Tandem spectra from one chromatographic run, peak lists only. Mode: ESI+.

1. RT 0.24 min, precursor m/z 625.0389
{116.0726, 4} {125.9926, 4} {148.0042, 11} {148.0643, 4} {163.9789, 3} {169.9857, 23} {185.9585, 7} {221.0231, 5} {244.0789, 5} {248.9831, 3} {280.0916, 10} {289.9441, 5} {292.9254, 3} {295.0045, 5} {316.9865, 15} {318.9825, 3} {331.9531, 7} {332.9588, 3} {351.9632, 3} {361.0064, 4} {393.9671, 11} {413.9807, 4} {414.9717, 4} {420.0081, 4} {455.9855, 5} {463.9865, 4} {475.9965, 10} {476.9728, 3} {477.9844, 6} {479.9752, 4} {501.0689, 4} {540.0046, 16} {541.0101, 6} {558.0175, 8} {622.0265, 100} {623.0317, 43}

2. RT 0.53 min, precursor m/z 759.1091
{121.0646, 54} {122.0699, 10} {125.9702, 6} {137.0459, 5} {138.0922, 9} {139.0900, 6} {147.1034, 5} {147.9548, 6} {169.0917, 5} {182.0773, 6} {194.9951, 7} {204.0661, 5} {237.9899, 6} {276.1597, 6} {323.0781, 5} {372.1527, 6} {377.1172, 8} {397.0974, 5} {414.0572, 5} {448.0050, 6} {523.9179, 6} {540.0067, 4} {541.1501, 5} {621.8755, 4} {622.0292, 100} {622.6969, 6} {622.9894, 7} {623.0295, 25} {623.9846, 6} {624.0318, 14} {660.0069, 5}

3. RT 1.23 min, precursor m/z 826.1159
{132.0895, 3} {146.0601, 5} {162.0507, 4} {188.0704, 49} {189.0746, 6} {205.0979, 24} {363.9771, 3} {368.1147, 4} {539.9960, 5} {617.2922, 3} {621.3857, 3} {621.9158, 5} {622.0270, 100} {623.0305, 17} {624.0275, 4}

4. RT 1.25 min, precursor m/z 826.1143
{146.0586, 7} {159.0903, 5} {188.0684, 59} {189.0726, 4} {200.1508, 4} {205.0982, 14} {206.1001, 7} {413.2261, 3} {456.5043, 4} {469.1291, 4} {478.9836, 4} {539.1785, 3} {540.0073, 3} {556.1364, 3} {622.0258, 100} {623.0325, 17} {624.0393, 3}

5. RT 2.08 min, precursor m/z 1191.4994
{337.2514, 10} {338.2552, 3} {462.2669, 100} {463.2708, 28} {464.2662, 7} {478.2622, 6} {480.2771, 65} {481.2798, 20} {482.2766, 5} {496.2726, 3} {498.2878, 63} {499.2906, 15} {500.2854, 6} {514.2828, 4} {516.2961, 14} {517.3034, 4} {1013.5779, 13} {1014.5808, 7} {1015.5809, 3} {1031.5869, 10} {1032.5925, 7} {1033.5856, 3} {1093.5249, 3} {1111.5405, 8} {1112.5455, 4}

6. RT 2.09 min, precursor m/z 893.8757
{126.0223, 4} {208.0626, 5} {227.1429, 3} {319.2399, 5} {337.2512, 30} {338.2533, 6} {352.1577, 3} {462.2661, 100} {463.2684, 31} {464.2698, 9} {480.2763, 44} {481.2786, 14} {482.2790, 3} {498.2870, 26} {499.2904, 8} {516.2991, 6}

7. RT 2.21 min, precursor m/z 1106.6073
{343.1652, 11} {344.1702, 5} {467.2389, 3} {468.2477, 4} {469.2547, 3} {591.3171, 100} {592.3196, 30} {593.3320, 83} {594.3347, 20} {595.3389, 3}

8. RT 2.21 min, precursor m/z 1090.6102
{337.2520, 7} {343.1634, 23} {344.1692, 8} {345.1727, 4} {462.2661, 15} {463.2699, 7} {466.2319, 3} {467.2406, 5} {468.2484, 8} {469.2574, 10} {470.2576, 3} {480.2758, 17} {481.2830, 4} {498.2869, 5} {516.2950, 3} {536.2996, 4} {591.3159, 92} {592.3192, 43} {593.3311, 100} {594.3336, 31} {595.3369, 5}

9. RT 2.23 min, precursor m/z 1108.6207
{343.1643, 13} {344.1692, 4} {467.2401, 4} {468.2475, 3} {591.3170, 100} {592.3197, 35} {593.3315, 76} {594.3352, 23} {595.3404, 6}

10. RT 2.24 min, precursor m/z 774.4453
{126.0222, 10} {159.1183, 3} {208.0632, 6} {209.1311, 4} {213.1650, 4} {227.1433, 6} {241.1587, 5} {319.2419, 10} {337.2523, 41} {338.2555, 10} {462.2658, 100} {463.2696, 32} {464.2684, 11} {480.2768, 46} {481.2800, 13} {498.2864, 11} {499.2902, 4} {516.3003, 4}

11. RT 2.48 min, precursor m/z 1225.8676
{245.1537, 4} {271.1697, 7} {335.2357, 17} {336.2402, 8} {337.2511, 3} {353.2466, 92} {354.2500, 36} {355.2607, 27} {356.2646, 10} {371.2567, 58} {372.2587, 19} {373.2718, 68} {374.2750, 19} {375.2793, 5} {389.2678, 100} {390.2718, 44} {391.2823, 71} {392.2854, 17} {407.2774, 81} {408.2805, 28} {409.2837, 9} {797.5502, 5} {813.5440, 6} {814.5500, 6} {815.5608, 15} {816.5665, 6} {817.5769, 12} {818.5814, 7}

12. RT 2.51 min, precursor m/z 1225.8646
{337.2525, 5} {355.2632, 46} {356.2665, 11} {373.2740, 100} {374.2769, 22} {391.2843, 89} {392.2871, 20} {393.2893, 3} {817.5801, 13} {818.5835, 6}

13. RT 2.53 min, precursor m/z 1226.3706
{337.2528, 6} {355.2634, 54} {356.2658, 14} {373.2734, 100} {374.2767, 24} {375.2789, 3} {391.2841, 87} {392.2870, 21} {393.2888, 3} {817.5797, 10} {818.5820, 6}

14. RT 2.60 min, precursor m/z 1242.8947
{355.2626, 7} {373.2740, 100} {374.2771, 22} {375.2787, 3} {391.2835, 10} {426.3206, 29} {427.3234, 7} {431.2758, 4} {799.5690, 5} {817.5809, 28} {818.5840, 13} {819.5873, 3}

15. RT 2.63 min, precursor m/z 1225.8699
{355.2642, 70} {356.2670, 18} {373.2323, 3} {373.2748, 100} {374.2775, 34} {375.2796, 4} {391.2837, 8} {799.5713, 8} {800.5728, 4} {817.5818, 31} {818.5847, 17} {819.5848, 3}

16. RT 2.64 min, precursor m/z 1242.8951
{355.2632, 41} {356.2658, 10} {373.2738, 100} {374.2766, 22} {375.2801, 3} {391.2837, 12} {392.2863, 4} {426.3209, 92} {427.3239, 21} {428.3267, 4} {431.2759, 5} {799.5703, 5} {800.5728, 4} {817.5812, 42} {818.5842, 20} {819.5876, 5} {834.6085, 6}

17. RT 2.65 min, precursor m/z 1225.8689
{355.2628, 59} {356.2661, 14} {373.2735, 100} {374.2769, 23} {375.2787, 3} {391.2841, 6} {799.5673, 5} {817.5801, 13} {818.5825, 8}

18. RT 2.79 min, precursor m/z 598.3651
{124.0762, 4} {180.1021, 100} {181.1051, 25} {182.1082, 5} {303.1692, 12} {304.1727, 8} {305.1796, 4} {470.2625, 3}

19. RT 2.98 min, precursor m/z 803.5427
{109.1028, 11} {110.0692, 14} {120.0100, 9} {130.0822, 9} {152.0153, 10} {160.0417, 10} {184.0730, 36} {185.0762, 15} {199.1474, 10} {213.1216, 13} {227.1880, 9} {228.1284, 10} {235.1200, 9} {254.2485, 12} {266.1620, 9} {279.1461, 13} {291.1962, 10} {295.2214, 9} {323.0852, 10} {355.2607, 12} {365.1990, 9} {369.1870, 10} {373.2714, 13} {375.2130, 10} {375.2786, 10} {408.2661, 9} {409.1960, 11} {411.2449, 12} {412.2079, 14} {413.2667, 100} {414.2333, 16} {414.2704, 25} {415.2761, 13} {428.0676, 10} {579.7978, 11} {783.4301, 9}

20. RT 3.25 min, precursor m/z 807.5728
{104.1034, 33} {105.1107, 10} {162.0210, 35} {183.1079, 10} {184.0737, 74} {210.0779, 10} {211.2108, 11} {217.2118, 10} {263.2460, 10} {266.2749, 11} {267.1407, 10} {282.2776, 12} {293.2144, 11} {299.2539, 13} {300.2789, 17} {301.2966, 12} {318.2974, 50} {319.3026, 45} {320.3069, 16} {365.1880, 10} {402.2588, 17} {413.2604, 56} {415.2217, 13} {415.2798, 100} {416.2798, 23} {417.0237, 12} {419.2809, 12} {433.2955, 28} {434.2942, 16} {457.2236, 14} {476.3062, 23} {494.3234, 80} {495.3243, 15} {685.3322, 11} {714.2368, 10} {805.3842, 14}

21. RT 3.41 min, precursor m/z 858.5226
{86.0938, 4} {87.0982, 4} {104.1064, 33} {146.9812, 23} {337.2718, 6} {359.2519, 4} {459.2448, 5} {483.1768, 4} {483.2473, 84} {484.2501, 26} {485.2593, 5} {507.2388, 3} {518.3176, 4} {542.3211, 100} {543.2598, 4} {543.3240, 27} {544.3282, 9}

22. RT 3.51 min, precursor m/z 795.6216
{104.1065, 19} {184.0736, 100} {185.0762, 6} {478.3289, 7} {496.3388, 71} {497.3421, 21}

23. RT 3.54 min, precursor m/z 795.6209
{104.1065, 32} {184.0731, 75} {185.0736, 5} {313.2735, 4} {478.3295, 9} {479.3304, 3} {496.3391, 100} {497.3393, 27} {498.3495, 6}

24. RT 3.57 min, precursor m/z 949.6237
{104.1068, 18} {184.0738, 38} {478.3297, 8} {496.3386, 100} {497.3409, 28} {498.3425, 3}

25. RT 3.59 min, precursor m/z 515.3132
{104.1072, 35} {146.9818, 24} {216.9761, 4} {313.2727, 29} {314.2776, 3} {415.2194, 4} {459.2473, 100} {460.2498, 10} {478.3273, 6}

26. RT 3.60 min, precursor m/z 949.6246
{104.1077, 18} {184.0736, 39} {258.1140, 4} {478.3286, 12} {480.3404, 3} {496.3388, 100} {497.3421, 25} {498.3388, 4} {518.3154, 4}

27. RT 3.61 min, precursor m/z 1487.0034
{104.1071, 11} {184.0737, 12} {478.3271, 4} {496.3399, 100} {497.3428, 29} {498.3455, 5} {991.6711, 53} {992.6753, 30} {993.6761, 7}

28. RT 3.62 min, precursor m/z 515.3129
{86.0957, 4} {104.1073, 41} {146.9821, 25} {313.2733, 27} {314.2775, 4} {415.2220, 5} {459.2478, 100} {460.2510, 11} {478.3303, 5}

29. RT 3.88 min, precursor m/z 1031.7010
{104.1062, 52} {139.0156, 5} {170.1785, 5} {181.0577, 6} {184.0750, 58} {237.1827, 5} {244.1737, 5} {389.2164, 6} {450.1996, 6} {473.2627, 6} {485.2667, 15} {496.2697, 6} {496.3438, 5} {504.3431, 9} {505.3498, 7} {509.4562, 8} {510.2870, 7} {510.3529, 100} {511.3547, 27} {511.7737, 5} {518.3134, 10} {518.3586, 5} {519.3129, 5} {522.1738, 5} {522.2534, 8} {522.3533, 63} {523.3557, 34} {524.3619, 13} {532.3351, 13} {533.3195, 7} {544.3361, 31} {545.3386, 18} {566.7294, 7} {572.3181, 8} {1029.4443, 8} {1031.6973, 26}

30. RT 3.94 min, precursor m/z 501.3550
{86.0957, 6} {93.0719, 5} {105.1138, 6} {112.1142, 5} {121.0686, 5} {131.0698, 5} {134.1080, 5} {135.0783, 5} {142.0206, 5} {143.1144, 6} {147.1204, 9} {153.9711, 5} {156.0811, 6} {158.9402, 5} {159.1135, 5} {165.0175, 5} {173.0769, 5} {175.0764, 5} {184.0736, 9} {203.0604, 5} {215.1384, 8} {216.1433, 5} {228.1406, 5} {233.0721, 5} {240.2379, 5} {265.0554, 5} {279.1030, 5} {279.2095, 5} {291.0620, 5} {300.1174, 5} {327.2945, 6} {365.1408, 5} {437.2341, 5} {498.3516, 5} {499.3433, 8} {501.3550, 100}

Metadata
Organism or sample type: Mus musculus
Instrument: impact
Genotype: ApoE knockout
Material: feces
Project: ApoE-Knockout Mice Hypoxia Antibiotics
Accession: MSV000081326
